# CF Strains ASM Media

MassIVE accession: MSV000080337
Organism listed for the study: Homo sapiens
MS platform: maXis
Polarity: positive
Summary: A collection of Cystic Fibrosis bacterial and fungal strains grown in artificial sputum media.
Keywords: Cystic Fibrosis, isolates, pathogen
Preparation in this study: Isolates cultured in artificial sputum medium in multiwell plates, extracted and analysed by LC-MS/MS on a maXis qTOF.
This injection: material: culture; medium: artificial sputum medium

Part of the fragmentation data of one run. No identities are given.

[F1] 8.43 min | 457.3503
Peak m/z, intensity
84.081, 135
91.055, 124
147.119, 140
161.042, 120
162.055, 113
209.143, 124
256.010, 129
342.312, 117
360.272, 124
378.305, 111
378.393, 146
403.334, 115
438.335, 115
457.348, 999

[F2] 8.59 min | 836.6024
Peak m/z, intensity
184.074, 999
185.080, 185
330.192, 121
361.276, 218
427.428, 113
575.497, 150
577.521, 251
652.602, 139
691.645, 114
775.585, 113
776.593, 114
780.577, 121
833.572, 113
836.605, 183

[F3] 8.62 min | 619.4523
Peak m/z, intensity
117.095, 422
118.834, 507
165.162, 500
209.853, 500
291.275, 492
321.274, 445
361.269, 445
377.250, 453
394.030, 484
478.374, 999
479.380, 546
483.262, 453
562.507, 554
616.593, 429

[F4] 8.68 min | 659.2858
Peak m/z, intensity
138.056, 112
167.035, 126
179.032, 122
184.076, 128
258.286, 126
270.320, 109
337.014, 116
361.911, 120
516.930, 122
548.310, 116
551.331, 109
582.239, 169
583.250, 171
659.285, 999

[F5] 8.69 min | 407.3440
Peak m/z, intensity
124.999, 61
133.103, 58
137.132, 58
149.135, 60
166.045, 58
184.074, 999
185.069, 84
251.180, 58
262.243, 61
264.269, 393
265.284, 72
266.273, 59
348.084, 62
407.342, 590

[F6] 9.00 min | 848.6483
Peak m/z, intensity
180.047, 73
184.074, 999
185.077, 110
347.143, 72
503.331, 87
591.515, 80
644.588, 71
657.450, 70
704.636, 71
789.581, 73
790.564, 70
807.994, 82
846.639, 75
846.676, 139

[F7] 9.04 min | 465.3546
Peak m/z, intensity
111.086, 522
152.069, 725
156.101, 353
182.080, 359
199.055, 346
211.030, 346
233.188, 366
268.268, 379
301.069, 353
302.982, 398
353.226, 431
417.437, 450
463.305, 346
465.350, 999

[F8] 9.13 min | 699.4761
Peak m/z, intensity
117.095, 151
137.109, 155
174.119, 116
175.131, 139
184.075, 999
186.123, 286
190.076, 139
215.146, 157
291.227, 141
339.287, 159
416.299, 125
459.252, 116
487.332, 116
679.513, 125

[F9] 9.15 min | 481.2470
Peak m/z, intensity
130.065, 98
191.185, 94
195.141, 87
242.287, 85
254.280, 94
256.261, 132
275.078, 88
293.099, 93
320.295, 87
349.142, 148
405.208, 126
425.184, 173
426.188, 127
481.246, 999

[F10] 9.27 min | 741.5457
Peak m/z, intensity
109.105, 260
120.967, 187
164.011, 167
184.077, 472
341.305, 175
441.244, 173
558.489, 249
577.513, 227
599.504, 527
601.512, 511
602.520, 255
603.533, 999
604.530, 315
682.478, 358

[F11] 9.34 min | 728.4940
Peak m/z, intensity
117.094, 219
175.135, 217
184.074, 999
186.126, 362
215.165, 177
325.273, 165
339.290, 193
340.289, 201
389.253, 193
392.287, 163
587.462, 384
588.468, 285
589.572, 195
728.487, 229

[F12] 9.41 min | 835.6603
Peak m/z, intensity
146.985, 116
184.074, 999
185.077, 92
227.127, 88
307.145, 76
361.297, 78
504.335, 67
575.501, 71
577.514, 167
652.608, 91
662.362, 71
776.583, 80
777.596, 82
835.662, 103
